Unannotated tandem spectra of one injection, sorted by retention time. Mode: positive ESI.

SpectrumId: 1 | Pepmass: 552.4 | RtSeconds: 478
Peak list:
552.4:1.00
549.5:0.18
475.5:0.16
340.7:0.18
261.7:0.19
183.8:0.20
167.7:0.17
122.9:0.20
118.9:0.29
103.9:0.28

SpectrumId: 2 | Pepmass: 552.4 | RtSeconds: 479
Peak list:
552.4:1.00
549.5:0.13
549.5:0.14
548.5:0.14
548.4:0.14
406.8:0.12
348.7:0.12
141.8:0.12
118.9:0.12
103.9:0.13

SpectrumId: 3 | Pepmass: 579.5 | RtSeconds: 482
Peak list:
579.5:1.00
575.4:0.09
537.4:0.08
452.5:0.07
434.5:0.07
334.7:0.12
192.0:0.07
186.8:0.08
146.9:0.08
103.9:0.11

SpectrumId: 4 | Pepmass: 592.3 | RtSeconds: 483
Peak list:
592.3:1.00
590.4:0.37
589.4:0.43
589.3:0.40
530.5:0.19
294.7:0.19
272.7:0.22
218.8:0.28
182.8:0.18
152.8:0.23

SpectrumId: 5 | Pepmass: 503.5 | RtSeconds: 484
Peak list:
503.5:1.00
501.5:0.67
499.7:0.36
446.6:0.37
391.6:0.64
253.7:0.68
162.9:0.62
146.5:0.43
134.9:0.39
104.9:0.34

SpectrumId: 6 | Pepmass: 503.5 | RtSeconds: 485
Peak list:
503.5:1.00
501.5:0.75
468.4:0.31
443.6:0.39
389.9:0.32
368.6:0.60
331.6:0.36
300.7:0.50
181.0:0.30
158.8:0.41

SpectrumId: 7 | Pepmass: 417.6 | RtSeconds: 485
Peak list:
417.6:0.50
368.6:0.44
338.4:0.22
264.3:0.22
231.3:0.22
170.8:0.23
161.9:0.22
146.9:1.00
122.9:0.27
106.9:0.21

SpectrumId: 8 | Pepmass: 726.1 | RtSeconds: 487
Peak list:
722.3:0.23
722.2:0.31
721.3:0.35
658.2:0.64
412.6:0.28
408.6:0.23
375.6:0.36
374.6:1.00
184.8:0.22
176.0:0.21

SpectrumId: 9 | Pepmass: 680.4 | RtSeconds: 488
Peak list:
680.4:1.00
680.4:0.45
680.3:0.44
678.4:0.42
559.6:0.55
559.6:0.43
525.7:0.54
367.7:0.48
210.7:0.42
209.8:0.41

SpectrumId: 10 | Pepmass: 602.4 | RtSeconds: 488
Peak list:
602.4:1.00
602.4:0.99
600.5:0.99
543.5:0.83
542.5:0.92
520.6:0.97
345.7:0.90
297.1:0.76
142.9:0.82
127.9:0.77

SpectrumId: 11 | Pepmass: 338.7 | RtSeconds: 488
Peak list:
338.7:0.60
332.7:0.48
330.7:1.00
312.7:0.53
294.7:0.54
202.8:0.44
184.8:0.49
162.8:0.49
111.3:0.59
107.8:0.62

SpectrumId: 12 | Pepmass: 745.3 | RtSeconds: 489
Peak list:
622.5:0.25
587.6:0.39
430.5:0.27
377.7:0.27
368.6:0.70
350.7:0.81
292.9:0.25
292.8:0.32
276.7:0.92
183.8:1.00

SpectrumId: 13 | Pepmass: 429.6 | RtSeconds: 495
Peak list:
429.6:1.00
426.7:0.38
344.7:0.22
319.8:0.23
318.7:0.28
317.7:0.49
301.7:0.22
228.8:0.24
174.9:0.23
130.8:0.22

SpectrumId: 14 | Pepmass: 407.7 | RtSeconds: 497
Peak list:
190.8:0.96
182.8:0.60
175.8:0.85
172.8:1.00
162.4:0.58
147.9:0.82
132.9:0.60
122.9:0.59
92.9:0.63
50.6:0.59

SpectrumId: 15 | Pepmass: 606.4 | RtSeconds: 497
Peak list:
606.4:1.00
604.4:0.11
603.4:0.09
602.5:0.06
602.4:0.08
514.5:0.09
489.5:0.08
292.7:0.08
261.7:0.06
219.4:0.06

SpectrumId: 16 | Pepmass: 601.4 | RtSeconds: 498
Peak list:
601.5:0.15
601.4:1.00
599.6:0.17
542.5:0.19
481.6:0.17
429.5:0.17
405.6:0.15
291.7:0.75
273.7:0.21
245.8:0.20

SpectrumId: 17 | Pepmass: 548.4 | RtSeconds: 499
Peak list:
548.4:1.00
545.5:0.10
521.4:0.12
520.4:0.33
503.4:0.10
502.4:0.29
477.5:0.10
476.5:0.11
475.5:0.28
436.5:0.09

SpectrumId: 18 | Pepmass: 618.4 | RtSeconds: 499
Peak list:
618.4:0.69
616.5:0.63
606.4:0.28
467.5:0.71
466.5:1.00
280.7:0.30
278.5:0.28
262.7:0.38
248.7:0.28
174.8:0.55

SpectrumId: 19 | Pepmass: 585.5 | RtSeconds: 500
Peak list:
585.5:0.98
526.5:0.27
420.6:0.50
376.7:0.21
283.8:1.00
272.0:0.22
255.7:0.20
253.7:0.22
203.4:0.25
103.9:0.20

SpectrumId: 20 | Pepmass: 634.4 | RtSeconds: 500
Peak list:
634.4:0.31
634.4:1.00
631.4:0.74
630.5:0.34
462.5:0.49
310.7:0.29
304.4:0.32
226.6:0.68
168.4:0.34
143.9:0.29

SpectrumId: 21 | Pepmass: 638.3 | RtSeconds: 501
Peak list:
638.3:1.00
636.4:0.32
635.4:0.29
635.3:0.35
634.4:0.36
606.3:0.40
580.3:0.33
579.3:0.31
565.3:0.30
564.3:0.45

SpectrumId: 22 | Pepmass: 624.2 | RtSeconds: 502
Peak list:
624.2:0.25
622.4:0.29
621.4:0.28
620.4:0.63
561.4:0.44
560.4:1.00
532.4:0.14
528.5:0.16
463.5:0.15
221.6:0.14

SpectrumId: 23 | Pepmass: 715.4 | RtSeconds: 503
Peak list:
655.4:0.35
574.6:0.44
573.6:0.34
559.6:0.46
558.6:0.45
557.6:0.73
539.7:0.33
377.7:0.38
338.7:1.00
324.7:0.72

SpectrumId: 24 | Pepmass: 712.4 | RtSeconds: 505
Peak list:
573.6:0.49
557.6:1.00
555.6:0.39
539.7:0.53
380.7:0.33
339.8:0.34
338.7:0.66
325.8:0.35
324.8:0.56
273.8:0.53

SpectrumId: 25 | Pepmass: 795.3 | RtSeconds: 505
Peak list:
707.3:0.10
654.5:0.11
544.9:0.10
467.6:0.09
448.6:0.09
405.7:0.09
404.7:0.21
380.7:0.21
225.7:0.11
183.8:1.00

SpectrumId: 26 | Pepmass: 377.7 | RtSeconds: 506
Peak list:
377.7:0.62
375.7:0.73
375.6:0.48
358.7:0.90
341.8:0.75
266.8:0.51
244.8:1.00
222.7:0.56
122.9:0.50
111.8:0.73

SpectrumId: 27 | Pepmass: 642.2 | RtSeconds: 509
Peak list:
642.2:1.00
625.2:0.32
624.2:0.33
624.2:0.94
489.7:0.41
352.7:0.40
318.7:0.32
297.7:0.33
81.6:0.32
46.0:0.33

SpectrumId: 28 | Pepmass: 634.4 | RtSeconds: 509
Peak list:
634.3:0.83
632.4:0.72
631.4:1.00
630.5:0.55
575.4:0.44
574.4:0.63
572.5:0.47
232.7:0.49
226.6:0.50
158.7:0.56

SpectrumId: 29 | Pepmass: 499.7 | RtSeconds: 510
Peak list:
398.7:0.07
310.8:1.00
283.8:0.15
282.8:0.16
265.8:0.08
220.6:0.07
217.7:0.08
196.8:0.07
196.6:0.08
139.4:0.08

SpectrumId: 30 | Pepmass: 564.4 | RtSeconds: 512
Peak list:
564.5:0.07
564.4:1.00
562.5:0.09
562.4:0.08
560.5:0.09
560.4:0.07
547.4:0.08
546.4:0.07
476.5:0.09
349.7:0.07

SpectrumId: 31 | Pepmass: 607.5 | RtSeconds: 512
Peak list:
607.5:1.00
605.5:0.14
605.4:0.20
604.4:0.10
340.7:0.11
336.7:0.11
311.1:0.12
299.7:0.10
276.7:0.10
221.8:0.10

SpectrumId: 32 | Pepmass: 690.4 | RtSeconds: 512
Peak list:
690.4:0.29
690.3:0.25
634.4:0.28
633.4:0.43
547.7:0.27
535.6:0.70
534.7:0.37
533.7:1.00
515.7:0.31
263.8:0.37

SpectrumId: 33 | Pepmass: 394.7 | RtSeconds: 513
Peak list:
374.6:0.58
319.6:0.56
287.6:0.48
210.8:0.48
198.8:1.00
194.8:0.95
167.3:0.54
162.9:0.54
132.9:0.56
62.4:0.54

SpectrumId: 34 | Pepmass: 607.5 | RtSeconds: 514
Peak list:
607.5:1.00
423.7:0.17
408.6:0.18
346.7:0.18
337.8:0.19
290.1:0.23
270.7:0.19
249.7:0.18
188.8:0.16
152.8:0.19

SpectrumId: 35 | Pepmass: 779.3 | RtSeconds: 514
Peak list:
712.3:0.27
638.5:0.16
571.6:0.16
467.6:0.14
388.7:0.46
386.7:0.32
377.7:0.13
185.2:0.14
183.8:1.00
110.9:0.13

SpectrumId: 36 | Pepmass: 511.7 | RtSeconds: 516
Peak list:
511.7:0.63
283.8:0.21
282.8:0.87
273.8:0.07
256.9:0.17
255.9:1.00
255.8:0.08
239.8:0.06
229.9:0.07
79.7:0.07

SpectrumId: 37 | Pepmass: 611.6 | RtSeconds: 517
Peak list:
611.6:0.18
608.5:0.15
607.5:0.21
312.8:0.14
311.8:0.18
311.8:0.17
310.8:1.00
209.7:0.14
182.8:0.14
178.7:0.14

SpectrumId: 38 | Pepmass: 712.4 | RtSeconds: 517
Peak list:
712.3:0.36
653.4:0.45
573.6:0.52
557.6:0.43
557.6:0.34
555.6:0.31
539.6:0.37
338.7:0.49
324.8:1.00
264.0:0.31

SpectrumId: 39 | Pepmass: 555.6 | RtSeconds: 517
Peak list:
555.6:1.00
554.0:0.20
553.5:0.32
493.7:0.32
474.9:0.20
364.6:0.20
352.7:0.24
331.8:0.19
299.8:0.39
282.8:0.35

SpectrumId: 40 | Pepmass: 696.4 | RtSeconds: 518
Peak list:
694.4:0.83
693.4:0.36
558.6:0.56
557.6:1.00
555.6:0.36
540.6:0.39
453.6:0.30
307.8:0.30
273.8:0.31
155.8:0.30

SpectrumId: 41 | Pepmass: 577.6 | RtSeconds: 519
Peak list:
577.6:0.61
576.0:0.30
575.5:0.18
575.3:0.39
574.5:0.22
574.3:1.00
514.4:0.56
299.8:0.35
252.8:0.20
129.8:0.20

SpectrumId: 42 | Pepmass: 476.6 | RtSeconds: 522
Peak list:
476.6:1.00
474.6:0.21
443.3:0.27
421.7:0.23
365.6:0.34
364.6:0.40
191.7:0.19
170.8:0.23
152.8:0.48
128.1:0.21

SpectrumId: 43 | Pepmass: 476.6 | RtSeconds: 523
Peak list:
476.6:1.00
416.6:0.18
365.6:0.15
364.6:0.84
222.2:0.17
171.8:0.14
170.8:0.15
152.8:0.32
107.8:0.13
51.3:0.13

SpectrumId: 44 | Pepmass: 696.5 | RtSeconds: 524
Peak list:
696.4:0.53
696.3:0.42
693.4:0.38
558.6:0.33
557.6:1.00
539.6:0.37
479.5:0.30
238.5:0.28
139.8:0.39
53.6:0.31

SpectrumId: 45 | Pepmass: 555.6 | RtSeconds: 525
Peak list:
555.6:1.00
553.5:0.15
552.5:0.19
497.6:0.16
493.7:0.23
445.5:0.29
300.8:0.21
299.8:0.65
283.8:0.14
282.8:0.63

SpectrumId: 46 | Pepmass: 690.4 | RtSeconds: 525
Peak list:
633.4:0.30
536.6:0.33
534.7:0.58
533.7:1.00
531.6:0.75
476.6:0.29
349.7:0.32
263.8:0.53
261.8:0.29
155.8:0.28

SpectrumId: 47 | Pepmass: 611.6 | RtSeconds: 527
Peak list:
611.6:0.18
552.5:0.22
328.7:0.16
328.7:0.29
323.5:0.15
311.8:0.31
310.8:1.00
307.7:0.15
283.8:0.33
274.7:0.15

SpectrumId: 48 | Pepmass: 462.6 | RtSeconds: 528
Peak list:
462.6:1.00
399.6:0.19
398.7:0.16
398.6:0.16
395.6:0.16
351.6:0.17
350.6:0.48
262.7:0.18
156.8:0.21
124.8:0.18

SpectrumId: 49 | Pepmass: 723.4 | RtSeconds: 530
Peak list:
723.4:0.65
721.2:1.00
720.2:0.50
680.4:0.62
598.6:0.30
585.6:0.30
549.4:0.30
183.8:0.69
182.9:0.29
77.3:0.35

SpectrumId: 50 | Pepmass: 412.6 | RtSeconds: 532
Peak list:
412.6:0.46
356.6:0.47
350.6:0.52
326.7:0.48
300.7:1.00
250.7:0.43
216.8:0.58
183.8:0.45
170.7:0.48
104.8:0.42

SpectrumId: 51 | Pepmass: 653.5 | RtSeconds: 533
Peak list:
653.5:1.00
637.5:0.27
538.4:0.32
513.6:0.56
429.7:0.28
325.8:0.27
311.7:0.40
291.7:0.30
278.6:0.49
262.7:0.27

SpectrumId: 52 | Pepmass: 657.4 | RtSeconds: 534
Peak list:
657.4:1.00
655.5:0.16
655.2:0.15
654.5:0.27
653.5:0.51
598.5:0.23
516.5:0.14
502.7:0.15
501.7:0.15
291.7:0.23

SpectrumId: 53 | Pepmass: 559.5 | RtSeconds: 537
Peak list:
559.5:1.00
557.6:0.20
557.5:0.91
556.6:0.50
555.6:0.59
499.6:0.42
447.6:0.43
387.6:0.19
255.9:0.37
235.8:0.36

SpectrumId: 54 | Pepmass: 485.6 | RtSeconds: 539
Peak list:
485.6:0.90
483.7:0.22
413.6:0.14
373.6:1.00
368.7:0.13
349.4:0.13
282.8:0.14
273.7:0.13
206.9:0.16
172.7:0.14

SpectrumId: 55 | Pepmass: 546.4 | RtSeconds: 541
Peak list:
546.3:1.00
544.5:0.08
532.3:0.09
516.4:0.09
477.5:0.08
476.5:0.16
412.6:0.08
253.8:0.06
247.7:0.06
225.6:0.06

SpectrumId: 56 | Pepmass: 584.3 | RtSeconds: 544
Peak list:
584.5:0.20
584.2:1.00
582.3:0.16
580.4:0.15
346.2:0.14
234.7:0.17
233.5:0.14
226.6:0.29
220.5:0.14
143.9:0.14

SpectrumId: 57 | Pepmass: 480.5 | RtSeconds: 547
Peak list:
477.5:0.23
412.6:1.00
364.5:0.20
301.6:0.25
300.6:0.44
257.9:0.24
232.8:0.23
221.7:0.23
170.7:0.19
96.9:0.18

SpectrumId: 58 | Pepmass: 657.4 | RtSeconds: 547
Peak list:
657.5:0.13
657.3:1.00
654.5:0.15
654.4:0.13
653.5:0.28
529.6:0.28
516.6:0.14
485.5:0.15
291.7:0.17
245.7:0.14

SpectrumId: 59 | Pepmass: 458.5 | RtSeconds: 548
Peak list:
458.6:0.50
456.6:0.61
391.7:0.50
390.7:1.00
302.7:0.56
278.7:0.58
248.7:0.43
181.7:0.43
144.8:0.43
108.9:0.46

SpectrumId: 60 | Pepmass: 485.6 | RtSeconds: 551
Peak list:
485.6:1.00
475.2:0.04
443.4:0.03
435.2:0.04
375.6:0.05
374.6:0.26
373.6:0.80
261.7:0.23
167.0:0.04
95.9:0.03

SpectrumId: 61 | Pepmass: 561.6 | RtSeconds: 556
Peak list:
561.6:1.00
558.5:0.15
558.5:0.20
557.6:0.14
492.5:0.13
331.8:0.14
284.8:0.17
283.8:0.55
255.9:0.78
113.9:0.14

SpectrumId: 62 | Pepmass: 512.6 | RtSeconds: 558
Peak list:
512.7:0.15
512.6:1.00
510.6:0.14
282.8:0.32
273.8:0.15
259.8:0.14
256.9:0.15
255.9:0.24
188.8:0.11
157.8:0.11

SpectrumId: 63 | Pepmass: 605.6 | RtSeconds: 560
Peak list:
605.6:1.00
605.5:0.40
605.4:0.25
603.5:0.22
602.4:0.23
433.6:0.31
327.8:0.34
321.7:0.35
303.7:0.23
299.8:0.43

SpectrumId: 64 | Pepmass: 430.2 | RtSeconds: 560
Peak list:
428.6:0.27
426.1:0.26
376.7:0.28
375.7:0.30
330.7:0.28
313.8:0.26
223.7:0.29
184.8:0.31
158.7:1.00
136.7:0.27

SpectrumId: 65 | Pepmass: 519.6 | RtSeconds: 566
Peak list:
519.6:0.21
516.6:0.29
516.5:0.22
295.7:0.38
277.7:0.34
250.7:0.29
249.7:1.00
220.8:0.24
190.8:0.26
162.9:0.23

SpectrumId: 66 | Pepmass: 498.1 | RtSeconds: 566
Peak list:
494.5:0.30
445.7:0.30
431.6:0.32
406.5:0.30
334.6:0.29
226.6:0.78
211.9:0.34
158.7:1.00
88.0:0.30
67.6:0.32

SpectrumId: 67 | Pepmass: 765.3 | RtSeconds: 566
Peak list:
762.3:0.19
719.4:0.19
625.6:0.19
388.7:0.49
384.7:0.31
378.7:0.39
377.7:0.33
183.8:1.00
148.9:0.19
134.9:0.18

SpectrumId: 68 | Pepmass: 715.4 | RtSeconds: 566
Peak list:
715.3:0.63
712.4:0.51
661.4:0.59
661.4:0.66
559.6:1.00
557.6:0.68
338.7:0.72
324.8:0.98
226.6:0.69
183.8:0.51

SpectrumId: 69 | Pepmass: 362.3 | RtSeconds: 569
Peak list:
360.8:0.27
360.7:0.52
360.7:0.31
360.3:0.29
306.7:0.28
303.4:0.34
226.6:0.30
200.8:0.34
158.7:1.00
88.3:0.33

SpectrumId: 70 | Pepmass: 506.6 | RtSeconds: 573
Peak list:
506.6:0.76
504.5:1.00
502.7:0.25
449.7:0.23
416.5:0.20
394.6:0.29
392.6:0.28
346.3:0.25
206.9:0.23
164.7:0.21

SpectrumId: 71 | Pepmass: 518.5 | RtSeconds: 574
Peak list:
518.5:1.00
516.6:0.14
516.4:0.17
515.6:0.25
456.6:0.15
408.6:0.16
407.6:0.38
406.6:0.74
385.6:0.17
134.4:0.15

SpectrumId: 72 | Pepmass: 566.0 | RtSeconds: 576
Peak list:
565.6:0.17
562.5:0.35
562.3:0.12
561.0:0.16
364.5:0.13
298.5:0.13
226.6:1.00
180.8:0.15
158.7:0.48
103.9:0.14

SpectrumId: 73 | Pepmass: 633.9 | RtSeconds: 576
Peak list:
630.5:0.13
630.4:0.12
629.5:0.12
517.0:0.13
312.7:0.12
227.6:0.12
226.6:1.00
158.7:0.25
122.8:0.13
56.6:0.14

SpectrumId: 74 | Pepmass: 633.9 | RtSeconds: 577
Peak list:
631.6:0.19
631.4:0.16
480.9:0.15
362.3:0.16
327.8:0.15
314.8:0.16
232.7:0.14
226.6:1.00
158.7:0.37
134.8:0.14

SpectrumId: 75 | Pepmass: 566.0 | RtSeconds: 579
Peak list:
565.7:0.25
563.5:0.23
562.5:0.32
500.6:0.19
255.8:0.20
226.6:1.00
216.6:0.22
174.8:0.19
158.7:0.76
50.4:0.25

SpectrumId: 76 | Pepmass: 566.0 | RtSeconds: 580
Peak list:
563.5:0.18
562.5:0.24
562.5:0.24
562.4:0.15
246.7:0.16
226.6:1.00
158.7:0.46
146.7:0.15
92.1:0.17
62.6:0.16

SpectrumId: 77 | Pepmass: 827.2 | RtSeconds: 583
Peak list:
827.2:1.00
769.2:0.42
518.5:0.33
518.5:0.27
352.3:0.26
326.6:0.26
228.6:0.28
223.2:0.26
183.8:0.95
139.9:0.26

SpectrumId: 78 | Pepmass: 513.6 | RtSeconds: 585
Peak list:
511.9:0.29
511.7:0.40
441.7:0.30
271.0:0.29
243.6:0.38
242.5:0.32
226.6:0.74
198.7:0.48
180.8:1.00
116.9:0.33

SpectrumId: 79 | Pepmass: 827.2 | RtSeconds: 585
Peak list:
827.2:1.00
825.2:0.48
824.3:0.79
823.3:0.60
768.2:0.65
757.4:0.54
757.3:0.53
226.6:0.66
183.8:0.67
133.9:0.50

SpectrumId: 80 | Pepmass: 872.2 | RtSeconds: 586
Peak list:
872.2:0.83
741.4:0.45
740.3:0.30
668.4:0.35
362.4:0.30
247.1:0.31
226.6:1.00
178.0:0.30
129.9:0.30
97.8:0.51

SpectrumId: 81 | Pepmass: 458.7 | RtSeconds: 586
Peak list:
458.7:1.00
377.3:0.25
249.7:0.25
242.5:0.28
236.7:0.24
196.8:0.27
184.6:0.25
128.7:0.29
101.9:0.26
100.1:0.28

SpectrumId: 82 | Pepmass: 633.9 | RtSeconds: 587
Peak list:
630.5:0.14
629.6:0.16
481.5:0.14
419.6:0.15
360.6:0.17
286.7:0.16
226.6:1.00
158.7:0.22
130.9:0.16
58.8:0.18

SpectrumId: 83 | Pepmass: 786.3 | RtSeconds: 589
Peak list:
786.3:1.00
784.4:0.25
783.4:0.53
783.2:0.23
781.5:0.24
484.5:0.30
342.6:0.23
306.8:0.20
261.3:0.22
183.8:0.77

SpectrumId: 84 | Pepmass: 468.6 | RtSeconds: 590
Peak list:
468.6:1.00
465.5:0.46
465.5:0.58
412.7:0.42
328.6:0.43
279.8:0.43
224.7:0.44
222.8:0.47
204.8:0.41
172.8:0.43

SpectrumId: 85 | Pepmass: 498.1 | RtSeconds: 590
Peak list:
496.6:0.31
496.0:0.35
495.5:0.29
456.6:0.22
319.6:0.20
226.6:0.57
158.7:1.00
136.8:0.20
132.1:0.22
55.1:0.24

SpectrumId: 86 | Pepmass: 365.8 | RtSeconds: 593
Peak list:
362.6:0.60
302.7:0.57
278.7:0.63
246.8:0.87
221.9:0.62
160.7:0.67
149.9:0.59
108.9:1.00
106.3:0.76
96.9:0.78

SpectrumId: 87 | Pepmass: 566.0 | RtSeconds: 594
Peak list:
563.5:0.24
562.5:0.14
495.5:0.14
310.8:0.16
283.8:0.35
282.8:0.45
234.7:0.14
226.6:1.00
158.7:0.33
101.7:0.14

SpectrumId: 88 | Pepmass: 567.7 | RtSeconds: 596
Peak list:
567.7:1.00
311.8:0.19
310.8:0.20
284.8:0.16
283.8:0.42
282.8:0.12
232.0:0.10
226.6:0.85
181.4:0.10
158.7:0.22

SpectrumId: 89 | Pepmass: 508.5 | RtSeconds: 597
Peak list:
508.5:1.00
506.5:0.22
505.5:0.22
468.6:0.21
402.7:0.17
397.6:0.21
396.6:0.38
333.7:0.19
328.6:0.19
264.9:0.17

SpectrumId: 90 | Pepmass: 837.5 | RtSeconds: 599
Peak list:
835.3:0.26
834.2:0.26
833.3:0.30
434.7:0.26
430.2:0.89
362.3:1.00
226.6:0.85
184.8:0.27
183.8:0.37
120.8:0.33

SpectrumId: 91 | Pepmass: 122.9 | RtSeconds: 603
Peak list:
122.9:0.17
120.9:0.23
120.9:0.33
106.9:0.36
106.5:0.27
106.2:0.10
105.9:0.29
105.9:1.00
98.4:0.11

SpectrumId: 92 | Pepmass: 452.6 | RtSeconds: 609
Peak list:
448.6:0.14
427.5:0.17
368.7:0.15
313.6:0.14
258.7:0.17
195.8:0.13
188.7:0.15
186.7:1.00
122.8:0.16
68.3:0.15

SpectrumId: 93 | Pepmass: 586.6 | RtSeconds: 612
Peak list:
586.6:1.00
586.5:0.56
584.6:0.37
584.5:0.68
583.6:0.40
569.6:0.31
553.5:0.24
283.8:0.40
226.6:0.50
122.9:0.25

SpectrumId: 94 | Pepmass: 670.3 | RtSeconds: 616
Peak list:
670.3:1.00
668.5:0.34
668.5:0.58
668.4:0.38
499.7:0.30
499.7:0.51
464.5:0.29
301.7:0.27
265.5:0.27
226.6:0.45

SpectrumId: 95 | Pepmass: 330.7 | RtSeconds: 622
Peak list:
330.7:1.00
327.9:0.42
314.7:0.20
312.8:0.24
286.8:0.43
239.9:0.62
151.8:0.05
149.6:0.10

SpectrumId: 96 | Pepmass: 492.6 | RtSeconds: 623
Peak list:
492.6:0.81
488.5:0.13
382.7:0.13
381.7:0.13
381.7:0.16
380.7:1.00
365.6:0.13
268.7:0.27
235.8:0.16
226.6:0.18

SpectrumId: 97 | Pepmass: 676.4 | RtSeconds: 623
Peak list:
676.4:1.00
676.4:0.59
674.4:0.88
672.4:0.69
672.2:0.64
611.5:0.58
522.6:0.59
392.6:0.53
174.8:0.59
134.8:0.56

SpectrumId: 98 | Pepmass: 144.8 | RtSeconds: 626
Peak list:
134.5:0.06
133.7:0.42
132.8:0.21
131.8:0.60
123.8:0.31
121.8:0.63
105.8:0.10
103.8:1.00

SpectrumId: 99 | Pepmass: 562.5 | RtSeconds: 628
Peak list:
562.5:0.52
562.5:0.50
560.5:0.57
560.4:0.37
558.6:0.26
450.6:0.28
448.6:0.48
226.6:1.00
162.9:0.32
158.7:0.54

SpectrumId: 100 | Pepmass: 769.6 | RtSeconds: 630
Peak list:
769.4:0.31
767.4:0.28
767.3:0.29
633.9:0.26
566.0:0.53
499.1:0.26
498.1:1.00
430.2:0.98
362.3:0.79
294.5:0.30

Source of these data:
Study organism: Bryozoans and Tunicates
MS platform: maXis
Preparation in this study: Extracted with ethyl acetate and methanol; UPLC-MS/MS on a Bruker maXis qTOF.
Study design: Benthic interaction samples (mostly bryozoans and tunicates) were collected from ARMS plates in Moorea.
Run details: method: UPLC-MS/MS qTOF maXis; extract: ethyl acetate and methanol; setting: ARMS plates, Moorea, Pacific Ocean
Title: Moorea Interactions 2014 UPLC-MS/MS qTOF Maxis
Tags: Test complete submission
